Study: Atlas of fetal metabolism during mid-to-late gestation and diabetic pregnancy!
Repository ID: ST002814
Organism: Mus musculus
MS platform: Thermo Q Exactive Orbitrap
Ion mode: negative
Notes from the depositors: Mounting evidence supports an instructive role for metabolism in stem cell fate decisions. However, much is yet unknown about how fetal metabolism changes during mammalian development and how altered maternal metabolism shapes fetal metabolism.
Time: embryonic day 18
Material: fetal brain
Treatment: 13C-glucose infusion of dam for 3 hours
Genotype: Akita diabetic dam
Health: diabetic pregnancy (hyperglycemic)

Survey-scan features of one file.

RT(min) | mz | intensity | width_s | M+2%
6.88 | 250.0500 | 5.2e4 | 16 | -
6.88 | 500.1246 | 4.1e4 | 13 | -
6.88 | 380.0875 | 3.8e4 | 16 | -
6.88 | 191.0662 | 3.8e4 | 22 | -
6.88 | 250.0595 | 3.7e4 | 13 | -
6.88 | 171.0764 | 3.6e4 | 19 | -
6.88 | 288.9086 | 3.3e4 | 19 | -
6.88 | 95.0039 | 3.2e4 | 53 | -
6.93 | 431.1033 | 2.0e5 | 19 | -
6.93 | 118.0832 | 1.6e5 | 25 | -
6.93 | 259.0906 | 1.6e5 | 13 | -
6.93 | 144.0050 | 1.5e5 | 31 | -
6.93 | 276.0945 | 1.1e5 | 13 | -
6.93 | 384.1189 | 1.1e5 | 16 | -
6.93 | 118.0453 | 9.3e4 | 19 | -
6.93 | 136.8903 | 8.5e4 | 16 | -
6.93 | 226.9032 | 8.5e4 | 19 | -
6.93 | 292.0157 | 8.1e4 | 13 | -
6.93 | 118.0358 | 7.2e4 | 22 | -
6.93 | 118.0461 | 7.0e4 | 12 | -
6.93 | 391.1352 | 7.0e4 | 16 | -
6.93 | 278.0631 | 6.9e4 | 19 | -
6.93 | 377.1299 | 6.8e4 | 13 | -
6.93 | 429.0875 | 6.2e4 | 13 | -
6.93 | 281.0735 | 6.0e4 | 13 | -
6.93 | 226.9863 | 5.5e4 | 22 | -
6.93 | 118.0532 | 5.1e4 | 22 | -
6.93 | 116.9272 | 5.0e4 | 18 | -
6.93 | 306.1495 | 4.9e4 | 13 | -
6.93 | 279.0570 | 4.9e4 | 13 | -
6.93 | 344.1091 | 4.2e4 | 19 | -
6.93 | 97.0029 | 3.9e4 | 13 | -
6.93 | 247.0034 | 3.7e4 | 22 | -
6.98 | 443.1202 | 2.1e5 | 18 | -
6.98 | 401.0564 | 1.5e5 | 34 | -
6.98 | 195.0400 | 1.4e5 | 12 | -
6.98 | 449.1139 | 1.4e5 | 19 | -
6.98 | 74.0233 | 1.3e5 | 19 | -
6.98 | 72.0077 | 1.3e5 | 25 | -
6.98 | 299.0244 | 1.3e5 | 27 | -
6.98 | 322.0942 | 1.2e5 | 15 | -
6.98 | 256.0490 | 1.1e5 | 25 | -
6.98 | 112.9866 | 1.1e5 | 53 | -
6.98 | 391.1087 | 1.0e5 | 16 | -
6.98 | 328.1243 | 1.0e5 | 16 | -
6.98 | 195.0574 | 9.7e4 | 18 | -
6.98 | 405.1244 | 8.7e4 | 19 | -
6.98 | 227.0843 | 7.8e4 | 25 | -
6.98 | 487.1465 | 7.5e4 | 18 | -
6.98 | 366.1201 | 7.3e4 | 19 | -
6.98 | 368.1239 | 7.1e4 | 28 | -
6.98 | 288.1197 | 7.1e4 | 25 | -
6.98 | 442.1239 | 6.5e4 | 12 | -
6.98 | 413.1098 | 5.9e4 | 12 | -
6.98 | 195.0372 | 5.7e4 | 12 | -
6.98 | 302.0724 | 4.6e4 | 15 | -
6.98 | 321.0961 | 4.0e4 | 28 | -
6.98 | 343.0501 | 3.9e4 | 16 | -
6.98 | 405.0876 | 3.6e4 | 18 | -
6.98 | 191.0379 | 2.9e4 | 93 | -
7.04 | 294.0686 | 2.2e5 | 15 | -
7.04 | 219.0360 | 2.2e5 | 18 | -
7.04 | 301.1237 | 2.1e5 | 15 | -
7.04 | 414.1387 | 2.0e5 | 12 | -
7.04 | 375.1136 | 1.9e5 | 21 | -
7.04 | 369.1200 | 1.7e5 | 37 | -
7.04 | 201.0702 | 1.6e5 | 21 | -
7.04 | 399.0941 | 1.5e5 | 15 | -
7.04 | 220.0391 | 1.5e5 | 18 | -
7.04 | 198.0601 | 1.4e5 | 24 | -
7.04 | 309.0934 | 1.1e5 | 18 | -
7.04 | 375.1402 | 8.6e4 | 18 | -
7.04 | 264.1084 | 8.5e4 | 18 | -
7.04 | 118.0638 | 6.6e4 | 21 | -
7.04 | 306.0994 | 6.5e4 | 24 | -
7.04 | 303.1304 | 6.5e4 | 12 | -
7.04 | 217.1183 | 5.3e4 | 12 | -
7.04 | 222.0457 | 5.2e4 | 12 | -
7.04 | 228.0632 | 4.6e4 | 19 | -
7.04 | 199.0635 | 4.5e4 | 15 | -
7.04 | 208.0455 | 3.7e4 | 28 | -
7.09 | 436.1575 | 1.9e5 | 18 | -
7.09 | 195.0802 | 1.0e5 | 18 | -
7.09 | 382.1023 | 9.9e4 | 12 | -
7.09 | 575.1972 | 8.7e4 | 12 | -
7.09 | 177.0393 | 8.3e4 | 18 | -
7.09 | 316.1157 | 7.7e4 | 15 | -
7.09 | 433.1119 | 7.1e4 | 18 | -
7.09 | 381.1335 | 6.3e4 | 15 | -
7.09 | 381.0723 | 6.3e4 | 21 | -
7.09 | 195.0620 | 5.9e4 | 12 | -
7.09 | 359.1189 | 5.0e4 | 12 | -
7.09 | 369.0664 | 4.7e4 | 21 | -
7.09 | 192.9872 | 4.7e4 | 12 | -
7.14 | 299.1007 | 2.2e5 | 18 | -
7.14 | 282.0508 | 1.6e5 | 15 | -
7.14 | 389.1195 | 1.5e5 | 18 | -
7.14 | 195.1235 | 1.4e5 | 21 | -
7.14 | 152.9945 | 1.4e5 | 18 | -
7.14 | 194.9795 | 1.2e5 | 24 | -
7.14 | 282.0646 | 1.2e5 | 18 | -
7.14 | 302.1003 | 1.2e5 | 30 | -
7.14 | 292.0662 | 1.2e5 | 30 | -
7.14 | 433.1450 | 1.1e5 | 15 | -
7.14 | 78.9572 | 1.1e5 | 24 | -
7.14 | 182.0650 | 9.8e4 | 39 | -
7.14 | 306.0857 | 9.2e4 | 12 | -
7.14 | 426.1288 | 8.2e4 | 18 | -
7.14 | 124.9995 | 7.9e4 | 18 | -
7.14 | 428.1082 | 7.5e4 | 12 | -
7.14 | 334.0807 | 7.1e4 | 12 | -
7.14 | 442.1782 | 6.7e4 | 12 | -
7.14 | 328.1157 | 6.3e4 | 12 | -
7.14 | 242.0510 | 6.0e4 | 24 | -
7.14 | 386.1093 | 5.7e4 | 15 | -
7.14 | 166.0214 | 4.3e4 | 137 | -
7.14 | 79.5240 | 3.6e4 | 12 | -
7.18 | 368.1071 | 2.0e5 | 18 | -
7.18 | 231.0979 | 1.9e5 | 24 | -
7.18 | 168.0419 | 1.6e5 | 21 | -
7.18 | 171.0649 | 1.0e5 | 24 | -
7.18 | 318.0378 | 8.9e4 | 24 | -
7.18 | 120.0368 | 7.5e4 | 36 | -
7.18 | 768.2626 | 7.1e4 | 12 | -
7.18 | 171.0298 | 6.2e4 | 12 | -
7.18 | 230.0188 | 6.1e4 | 15 | -
7.23 | 88.0483 | 2.3e5 | 9 | -
7.23 | 637.1935 | 2.3e5 | 15 | -
7.23 | 309.0868 | 1.5e5 | 18 | -
7.23 | 369.1101 | 1.4e5 | 15 | -
7.23 | 152.0428 | 1.3e5 | 27 | -
7.23 | 366.1083 | 1.3e5 | 15 | -
7.23 | 643.2479 | 1.3e5 | 15 | -
7.23 | 370.1139 | 1.0e5 | 18 | -
7.23 | 762.2073 | 1.0e5 | 12 | -
7.23 | 314.0183 | 9.1e4 | 27 | -
7.23 | 279.0762 | 8.3e4 | 24 | -
7.23 | 436.1116 | 8.0e4 | 15 | -
7.23 | 372.1295 | 7.9e4 | 18 | -
7.23 | 397.0783 | 4.9e4 | 15 | -
7.23 | 88.0317 | 4.5e4 | 18 | -
7.28 | 163.9985 | 2.4e5 | 35 | -
7.28 | 88.0418 | 2.2e5 | 18 | -
7.28 | 294.0282 | 2.0e5 | 24 | -
7.28 | 631.1397 | 1.8e5 | 12 | -
7.28 | 130.0658 | 1.7e5 | 27 | -
7.28 | 313.1347 | 1.6e5 | 24 | -
7.28 | 308.0834 | 1.4e5 | 15 | -
7.28 | 392.2003 | 1.4e5 | 12 | -
7.28 | 106.9791 | 1.1e5 | 12 | -
7.28 | 341.1491 | 8.9e4 | 24 | -
7.28 | 88.0428 | 5.9e4 | 15 | -
7.33 | 167.9960 | 2.3e5 | 27 | -
7.33 | 880.1484 | 2.3e5 | 15 | -
7.33 | 277.0585 | 2.2e5 | 39 | -
7.33 | 254.0148 | 2.1e5 | 69 | -
7.33 | 118.0397 | 1.8e5 | 36 | -
7.33 | 353.0955 | 1.6e5 | 18 | -
7.33 | 886.2039 | 1.5e5 | 18 | -
7.33 | 125.9866 | 1.5e5 | 24 | -
7.33 | 149.9854 | 1.3e5 | 15 | -
7.33 | 253.0128 | 1.1e5 | 15 | -
7.33 | 638.1706 | 1.1e5 | 18 | -
7.33 | 402.1635 | 9.6e4 | 18 | -
7.33 | 96.9760 | 9.4e4 | 326 | -
7.33 | 892.2589 | 8.4e4 | 12 | -
7.33 | 89.0360 | 7.9e4 | 21 | -
7.33 | 751.0755 | 7.8e4 | 21 | -
7.33 | 254.0333 | 7.4e4 | 35 | -
7.33 | 115.0299 | 6.6e4 | 39 | -
7.33 | 91.2424 | 4.4e4 | 24 | -
7.38 | 335.0944 | 2.3e5 | 30 | 60
7.38 | 249.1222 | 2.1e5 | 21 | -
7.38 | 130.0764 | 2.0e5 | 21 | -
7.38 | 180.0584 | 1.9e5 | 39 | -
7.38 | 749.0791 | 1.9e5 | 24 | -
7.38 | 276.1306 | 1.3e5 | 18 | -
7.38 | 319.0776 | 1.2e5 | 21 | -
7.38 | 81.9514 | 1.0e5 | 24 | -
7.38 | 334.0443 | 1.0e5 | 30 | -
7.38 | 366.0847 | 9.9e4 | 21 | -
7.38 | 477.1239 | 9.7e4 | 21 | -
7.38 | 128.0062 | 9.6e4 | 21 | -
7.38 | 93.9713 | 8.0e4 | 15 | -
7.38 | 341.0718 | 7.9e4 | 24 | -
7.38 | 376.0311 | 7.7e4 | 12 | -
7.38 | 207.9888 | 7.1e4 | 30 | -
7.38 | 331.1446 | 6.7e4 | 27 | -
7.38 | 286.9773 | 5.4e4 | 30 | -
7.43 | 248.9802 | 2.3e5 | 24 | -
7.43 | 143.0336 | 2.2e5 | 42 | -
7.43 | 325.1245 | 1.9e5 | 24 | -
7.43 | 114.0265 | 1.5e5 | 36 | -
7.43 | 131.0336 | 1.5e5 | 45 | -
7.43 | 721.0984 | 1.4e5 | 21 | -
7.43 | 349.0648 | 1.3e5 | 24 | -
7.43 | 253.0015 | 1.2e5 | 36 | -
7.43 | 727.1523 | 1.1e5 | 15 | -
7.43 | 102.0264 | 1.1e5 | 44 | -
7.43 | 125.0341 | 1.1e5 | 24 | -
7.43 | 123.0472 | 1.1e5 | 36 | -
7.43 | 145.0835 | 9.6e4 | 27 | -
7.43 | 167.0645 | 9.2e4 | 39 | -
7.43 | 432.1277 | 8.6e4 | 21 | -
7.43 | 874.0931 | 7.1e4 | 24 | -
7.43 | 103.0298 | 5.4e4 | 30 | -
7.48 | 175.0381 | 2.2e5 | 24 | -
7.48 | 425.0531 | 2.1e5 | 18 | -
7.48 | 175.0052 | 2.0e5 | 21 | -
7.48 | 149.0739 | 1.7e5 | 27 | -
7.48 | 550.0672 | 1.4e5 | 18 | -
7.48 | 793.1694 | 1.3e5 | 18 | -
7.48 | 129.0370 | 1.3e5 | 18 | -
7.48 | 181.0619 | 1.2e5 | 39 | -
7.48 | 238.0197 | 1.1e5 | 32 | -
7.48 | 912.1282 | 1.1e5 | 15 | -
7.48 | 556.1223 | 1.1e5 | 15 | -
7.48 | 249.0667 | 1.1e5 | 21 | -
7.48 | 681.1372 | 1.0e5 | 12 | -
7.48 | 292.0580 | 9.0e4 | 24 | -
7.48 | 299.9804 | 8.7e4 | 21 | -
7.48 | 299.9008 | 7.8e4 | 18 | -
7.48 | 808.1696 | 7.3e4 | 15 | -
7.48 | 549.0600 | 6.4e4 | 18 | -
7.48 | 184.9327 | 4.2e4 | 56 | -
7.53 | 382.5496 | 2.0e5 | 15 | -
7.53 | 254.6971 | 1.3e5 | 12 | -
7.53 | 376.1002 | 1.0e5 | 18 | -
7.53 | 73.5678 | 9.5e4 | 15 | -
7.53 | 278.0334 | 9.3e4 | 32 | -
7.53 | 766.1060 | 9.2e4 | 18 | -
7.53 | 278.9979 | 8.2e4 | 33 | -
7.53 | 130.0133 | 8.0e4 | 66 | -
7.53 | 346.1259 | 7.6e4 | 27 | -
7.53 | 236.0041 | 6.6e4 | 53 | -
7.53 | 163.0598 | 5.8e4 | 27 | -
7.53 | 311.0618 | 5.0e4 | 18 | -
7.53 | 95.0236 | 4.7e4 | 15 | -
7.58 | 175.0407 | 1.9e5 | 18 | -
7.58 | 365.1347 | 1.4e5 | 21 | -
7.58 | 121.0394 | 1.3e5 | 24 | -
7.58 | 188.1026 | 1.2e5 | 18 | -
7.58 | 83.0124 | 1.0e5 | 66 | -
7.58 | 382.0618 | 9.9e4 | 30 | -
7.58 | 167.0424 | 9.7e4 | 27 | -
7.58 | 201.0201 | 8.0e4 | 21 | -
7.63 | 375.0366 | 2.3e5 | 33 | -
7.63 | 471.1038 | 1.7e5 | 20 | -
7.63 | 322.0208 | 6.2e4 | 15 | -
7.63 | 85.9990 | 6.1e4 | 15 | -
7.63 | 321.0453 | 5.3e4 | 20 | -
7.63 | 321.1295 | 5.2e4 | 15 | -
7.68 | 411.0741 | 2.1e5 | 20 | -
7.68 | 378.0716 | 1.5e5 | 27 | -
7.68 | 182.9342 | 1.0e5 | 51 | -
7.68 | 221.0761 | 7.8e4 | 20 | -
7.68 | 417.0939 | 7.3e4 | 12 | -
7.68 | 394.0983 | 6.9e4 | 12 | -
7.68 | 173.9550 | 5.7e4 | 26 | -
7.68 | 276.1096 | 4.7e4 | 12 | -
7.72 | 175.0560 | 2.3e5 | 23 | -
7.72 | 264.1086 | 1.6e5 | 23 | -
7.72 | 174.9884 | 1.2e5 | 17 | -
7.72 | 444.1709 | 1.1e5 | 20 | -
7.72 | 556.1044 | 1.0e5 | 12 | -
7.72 | 196.0276 | 7.0e4 | 20 | -
7.72 | 413.1555 | 5.9e4 | 23 | -
7.78 | 306.0172 | 2.1e5 | 18 | -
7.78 | 306.0574 | 1.7e5 | 15 | -
7.78 | 613.1588 | 1.4e5 | 12 | -
7.78 | 306.2156 | 1.3e5 | 20 | -
7.78 | 393.0475 | 1.1e5 | 27 | -
7.78 | 481.0994 | 1.1e5 | 15 | -
7.78 | 263.0087 | 1.1e5 | 21 | -
7.78 | 468.1113 | 8.7e4 | 17 | -
7.78 | 130.9993 | 8.3e4 | 15 | -
7.78 | 306.1397 | 7.5e4 | 24 | -
7.78 | 225.0985 | 6.9e4 | 18 | -
7.78 | 153.5314 | 6.4e4 | 21 | -
7.78 | 76.5191 | 6.0e4 | 18 | -
7.78 | 286.0057 | 5.4e4 | 18 | -
7.78 | 282.0645 | 4.9e4 | 15 | -
7.78 | 306.1486 | 4.3e4 | 14 | -
7.78 | 115.0387 | 4.1e4 | 76 | -
7.78 | 129.5393 | 3.6e4 | 15 | -
7.78 | 218.0297 | 3.4e4 | 15 | -
7.82 | 353.0719 | 2.2e5 | 14 | -
7.82 | 281.0444 | 2.1e5 | 18 | -
7.82 | 307.1141 | 1.6e5 | 24 | -
7.82 | 593.1428 | 1.6e5 | 18 | -
7.82 | 401.0563 | 1.6e5 | 29 | -
7.82 | 272.0885 | 1.4e5 | 21 | -
7.82 | 328.1273 | 1.3e5 | 15 | -
7.82 | 614.1568 | 1.2e5 | 12 | -
7.82 | 328.0577 | 1.2e5 | 14 | -
7.82 | 214.0361 | 1.0e5 | 12 | -
7.82 | 102.0658 | 7.4e4 | 15 | -
7.82 | 406.0746 | 6.5e4 | 12 | -
7.82 | 271.0600 | 6.1e4 | 18 | -
7.82 | 96.9927 | 5.9e4 | 18 | -
7.82 | 135.5395 | 5.6e4 | 30 | -
7.82 | 290.0622 | 5.6e4 | 15 | -
7.82 | 102.0815 | 5.5e4 | 12 | -
7.82 | 286.1111 | 5.5e4 | 18 | -
7.82 | 286.1869 | 5.0e4 | 18 | -
7.82 | 380.0823 | 4.6e4 | 12 | -
7.82 | 143.0447 | 4.4e4 | 15 | -
7.82 | 190.9488 | 3.7e4 | 14 | -
7.82 | 295.0930 | 3.4e4 | 18 | -
7.82 | 163.0239 | 3.3e4 | 21 | -
7.87 | 340.0783 | 2.0e5 | 15 | -
7.87 | 168.0233 | 1.8e5 | 21 | -
7.87 | 214.0808 | 1.8e5 | 15 | -
7.87 | 324.0839 | 1.8e5 | 12 | -
7.87 | 213.9655 | 1.7e5 | 15 | -
7.87 | 96.9765 | 1.4e5 | 58 | -
7.87 | 320.0614 | 1.4e5 | 15 | -
7.87 | 165.0577 | 1.4e5 | 21 | -
7.87 | 305.9357 | 1.3e5 | 21 | -
7.87 | 99.0437 | 1.0e5 | 21 | -
7.87 | 358.0905 | 9.2e4 | 15 | -
7.87 | 704.1970 | 7.1e4 | 18 | -
7.87 | 84.0441 | 6.1e4 | 21 | -
7.87 | 501.1149 | 5.5e4 | 15 | -
7.87 | 144.0653 | 4.2e4 | 12 | -
7.87 | 302.0542 | 3.6e4 | 46 | -
7.92 | 361.1008 | 1.9e5 | 15 | -
7.92 | 96.9426 | 1.9e5 | 12 | -
7.92 | 243.9592 | 1.8e5 | 21 | -
7.92 | 147.0417 | 1.7e5 | 12 | -
7.92 | 146.0364 | 1.6e5 | 12 | -
7.92 | 429.1036 | 1.4e5 | 18 | -
7.92 | 147.0003 | 1.4e5 | 12 | -
7.92 | 148.0031 | 1.3e5 | 12 | -
7.92 | 105.0646 | 1.1e5 | 21 | -
7.92 | 182.8980 | 1.1e5 | 78 | -
7.92 | 96.9711 | 1.0e5 | 21 | -
7.92 | 146.0536 | 8.6e4 | 15 | -
7.92 | 293.0987 | 8.3e4 | 18 | -
7.92 | 475.1452 | 8.2e4 | 15 | -
7.92 | 204.0505 | 7.3e4 | 15 | -
7.92 | 102.0277 | 7.1e4 | 15 | -
7.92 | 102.0430 | 6.3e4 | 18 | -
7.92 | 236.0299 | 5.7e4 | 21 | -
7.92 | 423.0292 | 5.5e4 | 24 | -
7.92 | 242.0790 | 5.4e4 | 27 | -
7.92 | 313.1280 | 5.1e4 | 18 | -
7.92 | 295.1049 | 4.9e4 | 12 | -
7.92 | 215.0453 | 4.1e4 | 24 | -
7.92 | 637.1915 | 3.9e4 | 18 | -
7.92 | 161.0987 | 2.9e4 | 15 | -
7.97 | 96.9580 | 2.0e5 | 18 | -
7.97 | 154.0259 | 1.7e5 | 24 | -
7.97 | 168.0269 | 1.6e5 | 27 | -
7.97 | 214.1301 | 1.4e5 | 24 | -
7.97 | 226.0476 | 1.2e5 | 21 | -
7.97 | 98.9725 | 1.2e5 | 24 | -
7.97 | 544.1658 | 1.0e5 | 15 | -
7.97 | 476.1636 | 8.5e4 | 15 | -
7.97 | 214.0846 | 7.1e4 | 24 | -
7.97 | 363.1074 | 7.1e4 | 12 | -
7.97 | 140.0104 | 6.8e4 | 12 | -
7.97 | 250.0926 | 6.5e4 | 21 | -
7.97 | 287.1008 | 6.3e4 | 15 | -
7.97 | 96.9810 | 5.9e4 | 15 | -
7.97 | 512.1762 | 5.7e4 | 15 | -
7.97 | 478.1704 | 5.7e4 | 15 | -
7.97 | 102.0824 | 5.1e4 | 15 | -
7.97 | 169.0299 | 4.6e4 | 24 | -
7.97 | 315.0800 | 4.3e4 | 21 | -
7.97 | 185.0269 | 3.7e4 | 97 | -
8.02 | 96.9935 | 2.3e5 | 15 | -
8.02 | 244.1591 | 2.2e5 | 24 | -
8.02 | 96.9783 | 1.9e5 | 15 | -
8.02 | 244.0991 | 1.8e5 | 24 | -
8.02 | 228.0633 | 1.8e5 | 24 | -
8.02 | 174.0540 | 1.7e5 | 28 | -
8.02 | 147.0949 | 1.5e5 | 18 | -
8.02 | 148.0986 | 1.5e5 | 18 | -
8.02 | 244.0688 | 1.2e5 | 21 | -
8.02 | 294.0505 | 1.2e5 | 12 | -
8.02 | 148.0450 | 1.1e5 | 18 | -
8.02 | 548.1901 | 9.8e4 | 12 | -
8.02 | 96.9567 | 9.7e4 | 21 | -
8.02 | 659.2301 | 9.0e4 | 12 | -
8.02 | 245.0557 | 7.9e4 | 18 | -
8.02 | 660.2330 | 7.4e4 | 12 | -
8.02 | 661.2366 | 7.3e4 | 15 | -
8.02 | 182.1232 | 6.4e4 | 12 | -
8.02 | 170.0330 | 5.7e4 | 24 | -
8.02 | 182.0851 | 5.0e4 | 15 | -
8.02 | 244.0331 | 3.3e4 | 24 | -
8.07 | 146.0511 | 2.3e5 | 15 | -
8.07 | 174.0278 | 2.0e5 | 27 | -
8.07 | 343.0902 | 1.6e5 | 19 | -
8.07 | 244.1030 | 1.5e5 | 19 | -
8.07 | 244.0192 | 1.3e5 | 21 | -
8.07 | 397.1286 | 8.6e4 | 24 | -
8.07 | 382.0995 | 8.5e4 | 18 | -
8.07 | 148.0723 | 7.9e4 | 19 | -
